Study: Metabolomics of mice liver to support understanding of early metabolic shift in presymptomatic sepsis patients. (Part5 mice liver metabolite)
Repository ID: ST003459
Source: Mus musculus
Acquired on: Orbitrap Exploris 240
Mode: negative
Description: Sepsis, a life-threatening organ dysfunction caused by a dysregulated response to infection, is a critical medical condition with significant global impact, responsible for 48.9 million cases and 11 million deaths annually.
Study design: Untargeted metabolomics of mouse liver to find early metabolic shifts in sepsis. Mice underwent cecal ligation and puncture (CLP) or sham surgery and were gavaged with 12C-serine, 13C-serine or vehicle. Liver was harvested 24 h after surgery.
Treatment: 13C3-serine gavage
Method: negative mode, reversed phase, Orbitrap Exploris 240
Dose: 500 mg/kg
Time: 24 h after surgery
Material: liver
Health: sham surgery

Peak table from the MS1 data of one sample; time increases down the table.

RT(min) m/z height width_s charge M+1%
9.16 164.836 5.5e4 154 - -
9.18 489.214 1.5e5 4 1 37
9.18 223.902 1.3e5 51 - -
9.18 506.204 1.1e5 4 - -
9.18 171.947 4.9e4 15 - -
9.19 416.150 5.1e4 8 - -
9.21 462.878 1.0e5 18 - -
9.21 406.121 4.3e4 6 - -
9.22 98.939 3.4e5 5 - -
9.22 219.951 1.2e5 6 - -
9.22 132.923 1.0e5 6 - -
9.22 158.939 8.1e4 7 - -
9.22 349.867 5.6e4 99 - -
9.22 321.872 4.7e4 17 - -
9.22 102.942 4.5e4 13 - -
9.22 604.792 4.4e4 23 - -
9.24 505.801 4.4e4 19 - -
9.25 99.926 3.0e5 3 - -
9.25 116.928 2.9e5 5 - -
9.25 529.803 2.7e5 3 - -
9.25 145.924 2.3e5 3 - -
9.25 130.936 2.3e5 5 - -
9.25 488.829 1.8e5 4 - -
9.25 102.933 1.8e5 7 - -
9.25 338.874 1.7e5 3 - -
9.25 212.911 1.6e5 5 - -
9.25 241.914 1.3e5 5 - -
9.25 83.931 1.1e5 4 - -
9.25 418.130 1.1e5 4 - -
9.25 510.133 1.1e5 4 - -
9.25 480.103 1.1e5 4 - -
9.25 142.929 1.0e5 6 - -
9.25 175.962 9.0e4 3 - -
9.25 235.827 8.8e4 5 - -
9.25 520.162 7.9e4 5 - -
9.25 476.088 6.0e4 3 - -
9.25 262.858 5.7e4 9 - -
9.25 402.066 5.4e4 3 - -
9.25 201.867 5.2e4 12 - -
9.25 701.960 5.0e4 3 - -
9.25 410.812 4.4e4 35 - -
9.26 709.990 2.0e5 4 - -
9.26 373.204 1.4e5 4 - -
9.26 421.079 1.4e5 4 - -
9.26 699.962 8.5e4 4 - -
9.26 431.107 7.4e4 3 - -
9.26 470.074 7.1e4 4 - -
9.26 423.075 6.6e4 3 - -
9.26 490.132 5.6e4 4 - -
9.26 564.060 5.5e4 3 - -
9.26 452.108 5.0e4 3 - -
9.27 688.752 6.3e4 12 - -
9.27 389.176 5.3e4 3 - -
9.28 619.289 9.6e4 4 - -
9.30 250.145 9.2e4 3 - -
9.30 294.880 4.9e4 42 - -
9.30 624.707 4.4e4 12 - -
9.32 219.951 1.3e5 14 - -
9.32 371.292 5.6e4 4 - -
9.33 738.767 4.4e4 60 - -
9.34 102.933 8.9e4 9 - -
9.37 505.173 7.0e4 11 - -
9.38 199.887 5.3e4 74 - -
9.38 598.854 5.3e4 34 - -
9.38 794.084 5.2e4 10 - -
9.39 102.934 8.0e4 5 - -
9.39 564.197 4.4e4 9 - -
9.41 492.195 1.9e5 11 1 33
9.41 502.224 1.0e5 9 - -
9.41 361.167 9.1e4 3 - -
9.41 378.156 7.5e4 3 - -
9.42 529.306 3.1e5 4 1 25
9.43 461.160 1.4e5 5 - -
9.43 607.090 6.8e4 7 - -
9.43 529.147 6.5e4 4 - -
9.43 515.202 4.7e4 8 - -
9.44 393.172 2.9e5 7 1 20
9.44 482.166 2.2e5 10 1 28
9.44 471.115 1.2e5 6 - -
9.44 410.162 1.1e5 5 - -
9.44 539.102 9.2e4 8 - -
9.44 675.078 7.6e4 6 - -
9.46 256.868 4.7e4 90 - -
9.46 266.896 4.4e4 50 - -
9.47 666.060 6.3e4 11 - -
9.48 573.332 2.4e5 3 1 32
9.48 206.855 5.3e4 59 - -
9.49 462.878 7.8e4 11 - -
9.49 102.934 6.9e4 5 - -
9.50 219.951 1.2e5 5 - -
9.54 617.358 1.5e5 4 - -
9.54 102.934 8.8e4 5 - -
9.55 324.835 5.0e4 250 - -
9.57 661.385 1.1e5 4 - -
9.58 204.018 4.9e4 53 - -
9.60 304.908 1.2e5 168 - -
9.60 705.410 6.5e4 3 - -
9.60 191.932 4.6e4 69 - -
9.63 463.890 4.9e4 43 - -
9.68 219.845 5.3e4 9 - -
9.70 102.934 7.3e4 11 - -
9.73 212.911 1.2e5 3 - -
9.73 201.867 6.1e4 6 - -
9.75 462.878 9.1e4 26 - -
9.78 260.917 5.6e4 212 - -
9.79 417.849 4.6e4 25 - -
9.80 102.934 7.4e4 4 - -
9.84 673.742 4.6e4 49 - -
9.85 219.951 1.0e5 26 - -
9.85 271.874 4.8e4 48 - -
9.88 263.866 4.4e4 127 - -
9.90 102.933 8.5e4 5 - -
9.90 302.874 4.3e4 5 - -
9.92 223.901 1.2e5 11 - -
9.95 102.933 6.7e4 7 - -
9.95 738.768 4.7e4 5 - -
9.96 612.331 2.1e5 5 1 40
9.99 596.010 1.8e5 4 1 42
10.01 475.175 5.0e4 7 - -
10.02 588.331 2.8e5 4 1 40
10.02 407.187 1.3e5 6 - -
10.02 515.823 1.1e5 3 - -
10.02 527.808 8.1e4 5 - -
10.02 251.938 5.0e4 19 - -
10.02 251.915 4.4e4 13 - -
10.02 132.923 4.4e4 7 - -
10.02 357.922 4.3e4 37 - -
10.02 553.118 4.3e4 8 - -
10.03 632.319 4.9e4 3 - -
10.03 171.947 4.4e4 78 - -
10.04 341.076 8.9e4 3 - -
10.04 402.867 4.9e4 60 - -
10.04 318.070 4.7e4 3 - -
10.05 102.933 8.2e4 4 - -
10.05 390.098 7.0e4 4 - -
10.05 380.069 5.0e4 3 - -
10.05 146.884 4.4e4 55 - -
10.06 480.811 5.0e4 119 - -
10.13 102.933 8.9e4 5 - -
10.14 199.887 4.7e4 61 - -
10.15 99.926 2.2e5 3 - -
10.15 212.911 2.1e5 3 - -
10.15 133.907 1.9e5 116 - -
10.15 98.939 1.8e5 3 - -
10.15 183.856 1.5e5 3 - -
10.15 145.923 1.5e5 3 - -
10.15 134.895 1.4e5 3 - -
10.15 223.901 1.4e5 11 - -
10.15 219.951 1.3e5 41 - -
10.15 338.874 1.3e5 3 - -
10.15 142.929 7.2e4 7 - -
10.15 132.923 6.1e4 3 - -
10.15 83.931 5.9e4 31 - -
10.15 500.784 5.9e4 9 - -
10.15 342.825 5.2e4 12 - -
10.15 624.755 4.7e4 54 - -
10.15 223.951 4.6e4 126 - -
10.15 262.858 4.6e4 8 - -
10.15 186.934 4.5e4 45 - -
10.15 131.944 4.3e4 11 - -
10.17 102.933 7.5e4 4 - -
10.18 309.857 4.4e4 53 - -
10.19 127.942 6.1e4 25 - -
10.19 202.929 4.5e4 11 - -
10.20 102.934 7.5e4 10 - -
10.20 496.790 5.1e4 129 - -
10.22 576.862 4.4e4 64 - -
10.23 610.810 5.0e4 36 - -
10.25 507.876 4.6e4 30 - -
10.25 136.984 4.6e4 45 - -
10.27 223.901 1.0e5 10 - -
10.30 209.919 5.1e4 8 - -
10.30 231.871 4.4e4 90 - -
10.34 89.941 4.4e4 68 - -
10.36 102.934 7.5e4 5 - -
10.36 426.829 4.9e4 38 - -
10.36 216.870 4.9e4 65 - -
10.37 384.874 4.7e4 85 - -
10.39 223.901 1.1e5 9 - -
10.41 754.740 5.2e4 143 - -
10.41 738.508 4.8e4 76 - -
10.43 654.806 4.5e4 73 - -
10.45 425.258 2.8e5 4 1 21
10.46 619.767 4.9e4 11 - -
10.47 200.859 1.5e5 6 - -
10.47 338.874 1.3e5 3 - -
10.47 223.901 1.3e5 8 - -
10.47 131.951 1.3e5 153 - -
10.47 406.862 8.2e4 4 - -
10.47 83.931 7.1e4 8 - -
10.47 201.867 5.4e4 5 - -
10.47 418.846 4.8e4 14 - -
10.47 350.858 4.4e4 5 - -
10.48 132.923 4.7e4 9 - -
10.49 172.894 5.2e4 18 - -
10.50 102.934 8.8e4 10 - -
10.55 462.878 7.0e4 10 - -
10.57 530.868 5.9e4 149 - -
10.57 288.936 4.5e4 138 - -
10.58 224.909 4.6e4 39 - -
10.59 469.284 1.6e5 5 1 26
10.59 250.884 4.4e4 27 - -
10.60 520.911 4.5e4 7 - -
10.65 200.859 1.4e5 5 - -
10.65 312.836 5.8e4 9 - -
10.66 201.867 4.8e4 13 - -
10.69 358.841 5.6e4 18 - -
10.70 573.789 4.9e4 55 - -
10.70 289.895 4.6e4 58 - -
10.71 513.311 1.2e5 4 - -
10.71 219.951 1.0e5 11 - -
10.71 556.764 5.5e4 93 - -
10.72 474.781 4.6e4 46 - -
10.74 102.934 7.7e4 6 - -
10.75 519.778 4.4e4 38 - -
10.76 172.894 5.2e4 18 - -
10.79 321.211 7.7e4 5 - -
10.80 102.934 7.8e4 5 - -
10.81 191.932 4.5e4 55 - -
10.82 557.336 6.1e4 4 - -
10.85 241.914 8.7e4 5 - -
10.85 259.872 4.6e4 8 - -
10.85 104.929 4.5e4 175 - -
10.87 219.951 1.3e5 10 - -
10.87 102.934 7.0e4 7 - -
10.88 462.878 7.2e4 13 - -
10.88 257.920 4.5e4 55 - -
10.88 294.880 4.4e4 41 - -
10.92 212.911 2.6e5 3 - -
10.92 183.856 1.8e5 3 - -
10.92 338.874 1.3e5 3 - -
10.92 515.824 1.1e5 3 - -
10.92 527.808 6.4e4 5 - -
10.92 463.890 4.4e4 18 - -
10.95 452.923 4.9e4 168 - -
10.95 390.872 4.9e4 183 - -
10.96 219.951 1.1e5 11 - -
10.98 102.934 8.1e4 4 - -
11.00 411.881 5.4e4 25 - -
11.02 604.792 5.4e4 9 - -
11.05 102.934 7.3e4 4 - -
11.05 309.857 5.1e4 55 - -
11.07 223.901 1.2e5 33 - -
11.08 294.954 5.0e4 13 - -
11.08 191.946 4.7e4 11 - -
11.10 223.901 1.2e5 5 - -
11.10 238.858 4.6e4 7 - -
11.13 544.818 4.7e4 41 - -
11.13 657.749 4.5e4 87 - -
11.16 610.810 5.0e4 81 - -
11.17 210.867 5.9e4 27 - -
11.20 200.859 3.1e5 3 - -
11.20 212.911 1.7e5 3 - -
11.20 241.914 1.4e5 3 - -
11.20 183.856 1.3e5 3 - -
11.20 201.867 7.1e4 4 - -
11.20 142.929 5.8e4 6 - -
11.20 285.853 5.1e4 74 - -
11.21 182.902 5.1e4 124 - -
11.28 219.951 1.0e5 23 - -
11.30 270.971 4.3e4 48 - -
11.31 223.901 1.1e5 12 - -
11.31 102.934 8.8e4 11 - -
11.37 102.934 7.9e4 7 - -
11.37 124.891 4.7e4 74 - -
11.40 206.855 5.6e4 40 - -
11.40 754.740 5.6e4 13 - -
11.42 325.833 7.4e4 8 - -
11.43 223.901 1.1e5 7 - -
11.43 611.717 4.6e4 13 - -
11.44 524.775 4.7e4 122 - -
11.44 149.004 4.3e4 44 - -
11.46 308.864 4.7e4 28 - -
11.49 219.951 1.3e5 5 - -
11.49 518.831 4.4e4 16 - -
11.51 462.878 5.7e4 5 - -
11.54 219.951 1.4e5 5 - -
11.55 223.901 1.2e5 17 - -
11.56 478.777 5.8e4 9 - -
11.56 619.766 4.7e4 9 - -
11.57 362.941 5.5e4 85 - -
11.57 233.890 4.5e4 22 - -
11.58 349.903 5.1e4 257 - -
11.58 271.228 4.5e4 5 - -
11.60 170.833 5.1e4 18 - -
11.62 489.826 5.1e4 147 - -
11.66 102.934 8.6e4 11 - -
11.66 573.789 4.5e4 27 - -
11.67 339.233 4.4e4 4 - -
11.68 171.947 4.7e4 49 - -
11.71 219.951 1.3e5 13 - -
11.71 657.717 4.7e4 32 - -
11.72 212.911 3.0e5 3 - -
11.72 116.929 2.6e5 4 - -
11.72 99.926 2.5e5 7 - -
11.72 183.856 2.2e5 3 - -
11.72 338.874 2.2e5 3 - -
11.72 515.823 2.0e5 4 - -
11.72 235.827 1.9e5 4 - -
11.72 145.924 1.8e5 5 - -
11.72 134.895 1.6e5 6 - -
11.72 201.867 1.5e5 4 - -
11.72 241.914 1.4e5 6 - -
11.72 199.851 1.1e5 5 - -
11.72 527.807 1.1e5 4 - -
11.72 561.865 9.9e4 4 - -
11.72 500.785 9.7e4 5 - -
11.72 225.799 8.8e4 6 - -
11.72 142.929 8.3e4 6 - -
11.72 259.872 7.5e4 4 - -
11.72 262.858 5.5e4 5 - -
11.72 280.869 5.3e4 11 - -
11.72 165.894 5.2e4 16 - -
11.72 158.939 5.0e4 53 - -
11.72 418.846 5.0e4 9 - -
11.72 367.877 4.7e4 13 - -
11.72 550.800 4.6e4 55 - -
11.72 597.790 4.5e4 17 - -
11.75 115.921 3.2e5 6 - -
11.75 98.939 2.0e5 7 - -
11.75 130.937 1.8e5 10 - -
11.75 83.931 1.0e5 6 - -
11.75 121.904 9.8e4 10 - -
11.75 680.057 8.9e4 5 1 52
11.75 670.029 5.3e4 5 - -
11.75 86.947 4.9e4 6 - -
11.75 102.942 4.5e4 5 - -
11.76 342.854 5.0e4 34 - -
11.87 619.766 4.7e4 14 - -
11.87 294.880 4.5e4 8 - -
11.90 200.859 3.5e5 3 - -
11.90 515.823 2.9e5 3 - -
11.90 212.911 1.5e5 4 - -
11.90 134.895 1.4e5 3 - -
11.90 183.856 1.3e5 3 - -
11.90 241.914 1.2e5 3 - -
11.90 597.789 8.3e4 3 - -
11.90 285.853 5.6e4 29 - -
11.90 259.872 4.7e4 5 - -
11.90 611.717 4.5e4 49 - -
11.92 102.934 7.9e4 9 - -
11.94 114.949 4.8e4 14 - -
11.95 462.878 6.8e4 7 - -
11.97 338.874 3.3e5 3 - -
11.97 200.859 3.0e5 3 - -
11.97 527.808 2.6e5 2 - -
11.97 500.785 2.5e5 3 - -
11.97 525.809 2.2e5 3 1 29
11.97 219.951 1.9e5 27 - -
11.97 498.785 1.9e5 3 - -
11.97 488.829 1.8e5 7 - -
11.97 350.858 1.6e5 3 - -
11.97 132.923 1.2e5 3 - -
11.97 262.858 1.1e5 2 - -
11.97 406.862 1.1e5 3 - -
11.97 597.790 1.0e5 6 - -
11.97 146.931 1.0e5 82 - -
11.97 175.962 9.6e4 16 - -
11.97 235.827 9.0e4 11 - -
11.97 418.846 8.3e4 3 - -
11.97 201.867 7.9e4 7 - -
11.97 678.796 7.6e4 2 - -
11.97 482.811 7.5e4 4 - -
11.97 178.961 6.5e4 7 - -
11.97 673.742 6.2e4 32 - -
11.97 658.714 6.2e4 5 - -
11.97 89.941 5.6e4 23 - -
11.97 162.934 5.3e4 22 - -
11.97 202.929 4.8e4 9 - -
11.97 216.870 4.7e4 80 - -
11.97 223.951 4.7e4 14 - -
11.98 102.934 8.8e4 10 - -
11.98 212.921 5.9e4 12 - -
11.98 159.887 4.4e4 51 - -
11.99 624.755 4.4e4 57 - -
11.99 365.884 4.4e4 52 - -
12.02 271.874 5.4e4 34 - -
12.02 356.130 5.3e4 5 - -
12.02 158.939 4.8e4 76 - -
12.03 223.901 1.5e5 40 - -
12.03 244.884 4.5e4 9 - -
12.06 302.874 4.6e4 95 - -
12.07 519.778 4.3e4 28 - -
12.08 342.854 4.9e4 63 - -
12.09 754.740 4.7e4 31 - -
12.13 270.971 4.7e4 68 - -
12.15 462.878 6.3e4 11 - -
12.17 176.949 4.9e4 39 - -
12.17 452.923 4.4e4 61 - -
12.18 346.864 5.0e4 177 - -
12.19 102.933 6.7e4 6 - -
12.29 188.888 5.3e4 102 - -
12.29 241.914 4.6e4 4 - -
12.30 124.891 4.5e4 35 - -
12.31 224.909 4.3e4 30 - -
12.40 102.934 7.9e4 12 - -
12.41 456.132 4.3e4 3 - -
12.42 454.135 6.3e4 6 - -
12.43 464.164 9.7e4 7 - -
12.43 462.878 6.0e4 11 - -
